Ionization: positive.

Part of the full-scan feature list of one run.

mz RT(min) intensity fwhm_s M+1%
335.157 7.09 8.0e4 8 -
231.134 7.09 7.2e4 18 -
494.177 7.09 7.2e4 20 -
116.063 7.09 6.9e4 27 -
309.040 7.09 5.9e4 32 -
159.186 7.09 5.9e4 60 -
200.997 7.09 5.6e4 26 -
160.133 7.09 5.4e4 44 -
130.123 7.09 5.4e4 11 -
257.186 7.09 5.3e4 11 -
168.077 7.09 4.7e4 18 -
160.035 7.09 4.2e4 8 -
239.087 7.09 3.8e4 6 -
283.132 7.11 2.7e5 22 17
205.118 7.11 2.1e5 12 -
555.194 7.11 1.1e5 9 -
495.055 7.11 1.1e5 15 -
449.337 7.11 4.2e4 33 -
251.046 7.11 4.0e4 6 -
241.154 7.14 4.1e5 22 17
461.070 7.14 4.1e5 13 16
494.131 7.14 3.5e5 12 23
594.144 7.14 3.1e5 12 33
573.205 7.14 2.4e5 10 -
478.083 7.14 2.4e5 13 -
526.157 7.14 2.3e5 18 -
593.146 7.14 1.1e5 12 -
372.070 7.14 1.0e5 12 -
600.158 7.14 9.3e4 10 -
177.160 7.14 7.2e4 35 -
493.133 7.14 6.6e4 11 -
609.193 7.14 6.5e4 9 -
289.145 7.14 6.3e4 21 -
101.107 7.14 5.6e4 20 -
315.118 7.14 4.5e4 7 -
158.081 7.14 4.0e4 11 -
376.134 7.16 4.3e5 15 18
245.076 7.16 3.2e5 12 -
424.144 7.16 2.7e5 12 -
130.050 7.16 2.5e5 10 -
465.152 7.16 2.5e5 9 -
558.146 7.16 2.5e5 12 -
437.107 7.16 2.2e5 10 -
201.039 7.16 2.2e5 15 -
190.084 7.16 2.0e5 7 -
576.157 7.16 1.9e5 13 -
560.166 7.16 1.9e5 10 -
693.239 7.16 1.8e5 7 -
304.150 7.16 1.7e5 9 -
553.155 7.16 1.6e5 10 -
515.152 7.16 1.6e5 10 -
536.142 7.16 1.5e5 9 -
508.146 7.16 1.5e5 18 -
350.088 7.16 1.5e5 10 -
358.124 7.16 1.3e5 13 -
122.079 7.16 1.2e5 15 -
553.170 7.16 1.2e5 6 -
243.110 7.16 1.2e5 10 -
382.148 7.16 1.1e5 15 -
497.142 7.16 1.1e5 13 -
405.082 7.16 1.1e5 9 -
578.177 7.16 1.0e5 10 -
510.161 7.16 9.9e4 12 -
238.128 7.16 9.5e4 10 -
570.182 7.16 9.2e4 6 -
319.095 7.16 8.9e4 9 -
460.073 7.16 8.5e4 12 -
417.079 7.16 7.7e4 25 -
466.167 7.16 7.6e4 7 -
524.141 7.16 7.5e4 9 -
258.108 7.16 7.1e4 10 -
669.215 7.16 6.4e4 7 -
319.124 7.16 6.4e4 38 -
214.082 7.16 6.4e4 7 -
525.161 7.16 5.6e4 16 -
208.154 7.16 5.4e4 63 -
532.171 7.16 5.0e4 15 -
511.158 7.18 4.2e5 9 23
190.107 7.18 3.7e5 10 -
187.108 7.18 2.6e5 10 -
191.103 7.18 2.6e5 9 -
571.181 7.18 2.5e5 9 -
157.097 7.18 2.2e5 21 -
261.144 7.18 2.2e5 10 -
478.099 7.18 1.9e5 9 -
406.077 7.18 1.8e5 10 -
493.148 7.18 1.8e5 9 -
473.142 7.18 1.7e5 9 -
691.219 7.18 1.6e5 7 -
353.118 7.18 1.5e5 9 -
282.060 7.18 1.5e5 9 -
539.154 7.18 1.5e5 7 -
426.104 7.18 1.3e5 9 -
440.139 7.18 1.3e5 9 -
422.109 7.18 1.3e5 12 -
332.078 7.18 1.2e5 10 -
360.072 7.18 1.1e5 13 -
395.110 7.18 1.1e5 12 -
686.227 7.18 1.1e5 6 -
373.171 7.18 1.1e5 7 -
172.060 7.18 9.6e4 9 -
305.146 7.18 9.0e4 7 -
464.154 7.18 8.4e4 6 -
455.131 7.18 8.3e4 10 -
219.019 7.18 7.9e4 19 -
460.087 7.18 7.9e4 10 -
354.202 7.18 7.8e4 21 -
477.101 7.18 7.7e4 7 -
301.102 7.18 7.7e4 9 -
342.103 7.18 7.5e4 10 -
420.093 7.18 7.3e4 7 -
484.147 7.18 6.7e4 6 -
213.087 7.18 6.6e4 21 -
331.002 7.18 6.3e4 56 -
454.134 7.18 5.6e4 6 -
477.044 7.18 5.5e4 21 -
379.098 7.18 5.5e4 18 -
124.089 7.18 5.4e4 13 -
186.076 7.18 5.0e4 21 -
481.114 7.18 5.0e4 12 -
214.099 7.18 4.5e4 33 -
395.097 7.21 3.7e5 59 -
315.034 7.21 2.9e5 7 -
413.120 7.21 2.6e5 16 -
378.083 7.21 2.1e5 18 -
205.064 7.21 2.0e5 15 -
194.048 7.21 1.5e5 12 -
540.137 7.21 1.3e5 12 -
243.061 7.21 1.2e5 30 -
517.171 7.21 9.5e4 9 -
310.176 7.21 9.4e4 9 -
189.039 7.21 9.3e4 25 -
440.057 7.21 7.6e4 25 -
333.172 7.21 7.6e4 19 -
326.107 7.21 7.2e4 15 -
273.071 7.21 7.1e4 9 -
470.152 7.21 6.4e4 9 -
542.153 7.21 6.4e4 15 -
194.102 7.21 6.4e4 19 -
352.104 7.21 6.2e4 13 -
307.077 7.21 5.5e4 15 -
186.124 7.21 5.3e4 75 -
112.087 7.21 4.6e4 66 -
400.065 7.21 4.5e4 10 -
392.118 7.23 3.8e5 12 17
327.158 7.23 3.0e5 24 -
418.075 7.23 2.9e5 22 -
369.042 7.23 2.4e5 13 -
414.104 7.23 2.2e5 18 -
256.092 7.23 1.8e5 25 -
127.050 7.23 1.7e5 9 -
217.118 7.23 1.5e5 22 -
306.081 7.23 1.5e5 10 -
171.029 7.23 1.4e5 12 -
421.145 7.23 9.7e4 9 -
412.124 7.23 6.9e4 9 -
163.111 7.23 6.8e4 21 -
134.061 7.23 5.8e4 7 -
310.076 7.23 5.7e4 18 -
218.046 7.23 5.7e4 12 -
562.118 7.23 4.8e4 9 -
236.057 7.23 4.7e4 10 -
126.066 7.23 4.2e4 10 -
290.111 7.26 1.9e5 10 -
306.129 7.26 1.2e5 33 -
270.073 7.26 1.1e5 7 -
155.010 7.26 1.0e5 10 -
347.071 7.26 8.0e4 6 -
522.126 7.26 6.1e4 9 -
441.103 7.28 4.4e5 30 -
423.092 7.28 1.3e5 48 -
272.076 7.28 7.3e4 27 -
138.049 7.31 1.9e5 18 -
176.092 7.31 1.8e5 15 -
446.057 7.31 1.3e5 24 -
528.135 7.31 1.2e5 16 -
289.114 7.31 1.2e5 15 -
544.131 7.31 8.6e4 21 -
448.058 7.31 7.3e4 42 -
217.107 7.31 6.4e4 184 -
259.092 7.31 5.9e4 37 -
526.121 7.31 5.5e4 16 -
638.173 7.31 4.6e4 9 -
150.058 7.33 2.0e5 22 -
189.123 7.33 1.5e5 16 -
469.036 7.33 1.0e5 29 -
133.032 7.33 1.0e5 21 -
192.098 7.33 6.9e4 10 -
253.045 7.33 6.2e4 9 -
419.079 7.33 5.1e4 15 -
538.162 7.36 2.0e5 13 -
577.167 7.36 6.3e4 7 -
356.120 7.36 6.0e4 7 -
132.066 7.38 3.9e5 24 -
616.173 7.38 1.5e5 12 -
204.106 7.38 1.4e5 24 -
347.097 7.38 1.4e5 18 -
366.148 7.38 1.0e5 7 -
215.175 7.38 8.9e4 13 -
648.199 7.38 8.5e4 10 -
